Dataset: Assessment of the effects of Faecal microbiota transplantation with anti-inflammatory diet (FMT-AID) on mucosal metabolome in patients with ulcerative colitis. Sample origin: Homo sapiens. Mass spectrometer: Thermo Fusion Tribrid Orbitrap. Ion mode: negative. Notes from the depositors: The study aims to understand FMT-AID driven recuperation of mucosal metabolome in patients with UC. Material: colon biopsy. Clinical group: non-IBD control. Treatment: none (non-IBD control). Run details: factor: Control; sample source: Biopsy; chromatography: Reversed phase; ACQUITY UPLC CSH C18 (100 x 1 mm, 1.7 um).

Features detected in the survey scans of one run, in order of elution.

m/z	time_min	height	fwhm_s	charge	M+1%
506.3250	11.29	6.4e4	11	-	-
566.3730	11.29	5.8e4	11	-	-
478.1753	11.29	4.1e4	9	-	-
566.1928	11.29	3.7e4	7	-	-
77.2697	11.29	3.3e4	9	-	-
566.3803	11.29	2.5e4	9	-	-
741.4337	11.29	2.0e4	9	-	-
478.3106	11.29	1.9e4	18	-	-
999.6437	11.32	7.0e4	9	-	-
731.4049	11.32	4.8e4	11	1	44
239.0598	11.32	9.9e3	9	-	-
578.2192	11.35	4.8e4	11	1	47
957.5966	11.35	3.9e4	7	-	-
462.2992	11.35	3.1e4	12	-	-
361.2154	11.35	3.1e4	9	-	-
119.5731	11.35	2.1e4	11	-	-
758.4238	11.35	2.0e4	7	-	-
538.3520	11.35	2.0e4	9	-	-
437.3270	11.35	1.1e4	9	-	-
119.5745	11.35	1.1e4	9	-	-
616.3623	11.38	4.4e4	7	-	-
322.0943	11.38	2.8e4	9	-	-
389.2465	11.38	2.4e4	11	-	-
608.2522	11.38	2.1e4	7	-	-
413.2468	11.38	1.6e4	7	-	-
746.5140	11.38	1.3e4	48	-	-
806.5830	11.38	1.1e4	36	-	-
344.2808	11.41	1.9e4	9	-	-
957.6326	11.41	1.9e4	7	-	-
434.3043	11.41	1.5e4	7	-	-
624.3519	11.41	1.2e4	16	-	-
438.7189	11.44	1.4e4	12	-	-
544.3176	11.44	1.3e4	7	-	-
622.3343	11.44	1.3e4	9	-	-
130.9285	11.44	9.6e3	14	-	-
136.8915	11.44	8.9e3	23	-	-
873.5752	11.47	8.7e4	9	1	45
536.2087	11.47	7.9e4	14	1	36
437.2683	11.47	4.0e4	55	-	-
325.2172	11.47	3.0e4	9	-	-
488.1512	11.47	2.7e4	11	1	27
109.0705	11.47	2.5e4	12	-	-
347.2228	11.47	2.4e4	11	-	-
603.4425	11.47	2.4e4	9	-	-
437.3041	11.47	2.0e4	12	-	-
301.2305	11.47	1.8e4	9	-	-
449.1481	11.47	1.5e4	12	-	-
109.0717	11.47	1.3e4	12	-	-
401.1427	11.50	1.1e5	11	1	17
436.3014	11.50	8.3e4	12	1	19
419.3015	11.50	7.7e4	11	1	24
257.2276	11.50	6.2e4	11	1	25
436.3867	11.50	4.9e4	11	-	-
369.2049	11.50	4.9e4	12	1	21
436.1840	11.50	4.8e4	9	-	-
436.2563	11.50	2.6e4	18	-	-
321.2436	11.50	1.7e4	11	-	-
227.2017	11.50	1.6e4	14	-	-
75.3041	11.50	1.3e4	7	-	-
285.2435	11.50	1.1e4	11	-	-
468.3097	11.53	1.1e5	11	1	23
173.5381	11.53	5.6e4	14	-	-
353.2158	11.53	3.2e4	48	-	-
337.1939	11.53	2.1e4	9	-	-
325.1753	11.53	1.1e4	36	-	-
400.3429	11.53	1.1e4	7	-	-
449.3120	11.56	1.1e5	11	1	22
431.1756	11.56	4.2e4	12	1	19
377.1427	11.56	4.0e4	14	-	-
265.1569	11.56	2.4e4	44	-	-
276.1721	11.56	1.3e4	41	-	-
534.2812	11.56	1.2e4	11	-	-
326.2703	11.56	1.0e4	7	-	-
572.2584	11.56	9.9e3	16	-	-
339.1878	11.56	9.1e3	30	-	-
341.2071	11.59	3.3e4	48	-	-
478.3303	11.59	2.1e4	28	-	-
594.3393	11.59	1.7e4	7	-	-
392.2083	11.59	1.6e4	50	-	-
325.1957	11.59	1.5e4	34	-	-
339.2119	11.59	1.2e4	32	-	-
177.0404	11.59	1.1e4	44	-	-
508.3410	11.62	6.2e4	20	1	26
506.2869	11.62	4.9e4	11	-	-
538.2246	11.62	1.8e4	7	-	-
464.1506	11.62	1.6e4	11	-	-
425.1486	11.62	1.5e4	9	-	-
776.5440	11.62	1.4e4	28	-	-
596.3935	11.62	1.3e4	18	-	-
531.2729	11.62	1.0e4	18	-	-
342.1828	11.62	1.0e4	39	-	-
462.2766	11.65	3.8e4	11	1	39
91.0131	11.65	2.9e4	14	-	-
566.2416	11.65	2.4e4	32	-	-
668.4570	11.65	1.8e4	12	-	-
370.2965	11.65	1.6e4	11	-	-
599.5003	11.65	1.0e4	16	-	-
301.2386	11.65	8.7e3	12	-	-
580.3622	11.68	1.0e5	14	1	33
443.2478	11.68	4.9e4	12	-	-
